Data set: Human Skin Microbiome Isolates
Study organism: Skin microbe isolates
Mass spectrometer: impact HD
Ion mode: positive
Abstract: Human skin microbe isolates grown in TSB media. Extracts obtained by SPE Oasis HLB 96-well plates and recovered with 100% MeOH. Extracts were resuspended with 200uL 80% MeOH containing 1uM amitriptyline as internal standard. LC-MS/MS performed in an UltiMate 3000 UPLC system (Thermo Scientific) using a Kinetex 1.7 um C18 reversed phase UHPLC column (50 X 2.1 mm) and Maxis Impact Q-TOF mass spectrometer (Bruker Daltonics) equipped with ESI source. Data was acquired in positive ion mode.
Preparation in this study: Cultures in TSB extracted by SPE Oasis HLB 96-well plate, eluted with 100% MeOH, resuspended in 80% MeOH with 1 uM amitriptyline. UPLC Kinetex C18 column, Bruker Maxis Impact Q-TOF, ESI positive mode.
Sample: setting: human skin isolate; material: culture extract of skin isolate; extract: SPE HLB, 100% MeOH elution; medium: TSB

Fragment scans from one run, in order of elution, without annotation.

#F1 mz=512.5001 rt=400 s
strong (>30%): 256.2481 283.2502 512.5002
medium (5-30%): 257.2523 284.2552 311.2857 102.0627 184.8659 123.0121 177.0671 258.2495 312.2874
weak (<5%): 295.1424

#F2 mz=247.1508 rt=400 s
strong (>30%): 124.0600
medium (5-30%): 148.0631 107.0306 120.0537 165.0906 154.0501 125.0631
weak (<5%): 70.0316 98.0292

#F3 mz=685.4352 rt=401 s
strong (>30%): 685.4357
medium (5-30%): 311.2856
weak (<5%): 297.2643 682.6383 598.3961 209.0579 519.2591 162.8842 298.2633

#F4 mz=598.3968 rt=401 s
strong (>30%): 598.3953
medium (5-30%): 596.5983
weak (<5%): 310.2982 595.5766 295.1486 312.3122 311.1230 311.2876 595.2834 237.1275

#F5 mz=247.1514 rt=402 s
strong (>30%): 124.0598 148.0627
medium (5-30%): 165.0898 120.0534 107.0316
weak (<5%): 125.0613 83.0279 98.0305 103.0246

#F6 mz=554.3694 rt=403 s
strong (>30%): 554.3685 551.6307
medium (5-30%): 552.6323 229.1362 551.3546 211.1242
weak (<5%): 550.6218 283.2523 183.1267 552.3687 184.8695 281.1215 226.9309 355.0627 551.2586

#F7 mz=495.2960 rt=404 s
strong (>30%): 495.2961
medium (5-30%): 493.2321
weak (<5%): 184.8685 441.2099 493.2774 279.1440 123.0134 265.0893 492.3190

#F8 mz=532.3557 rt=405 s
strong (>30%): 532.3560 495.2970
medium (5-30%): 361.1840 496.2933 529.2867 529.4172
weak (<5%): 184.8662 417.2425 530.4141 144.0541 362.1872 471.4075

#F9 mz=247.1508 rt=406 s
strong (>30%): 124.0599 148.0632
medium (5-30%): 107.0316 165.0919 125.0629 120.0523
weak (<5%): 189.0904

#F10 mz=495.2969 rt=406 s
strong (>30%): 495.2968
weak (<5%): 493.2257 493.3360 333.1916 279.1444 229.1352 184.8674 158.9375 309.1533 221.0959

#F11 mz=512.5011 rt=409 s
strong (>30%): 256.2490 283.2510 512.4998
medium (5-30%): 257.2542 510.3374 284.2513 228.2133 184.8686 274.2593 123.0158 509.2591 311.2841 510.2361 109.0715
weak (<5%): 237.0982 235.0759 284.2846 88.0451

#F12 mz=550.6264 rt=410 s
strong (>30%): 550.6256
medium (5-30%): 229.1374
weak (<5%): 298.3368 511.2902 184.8698 109.0719 299.3359 211.1274 249.0911 183.0397 326.1936 512.2961 377.1880
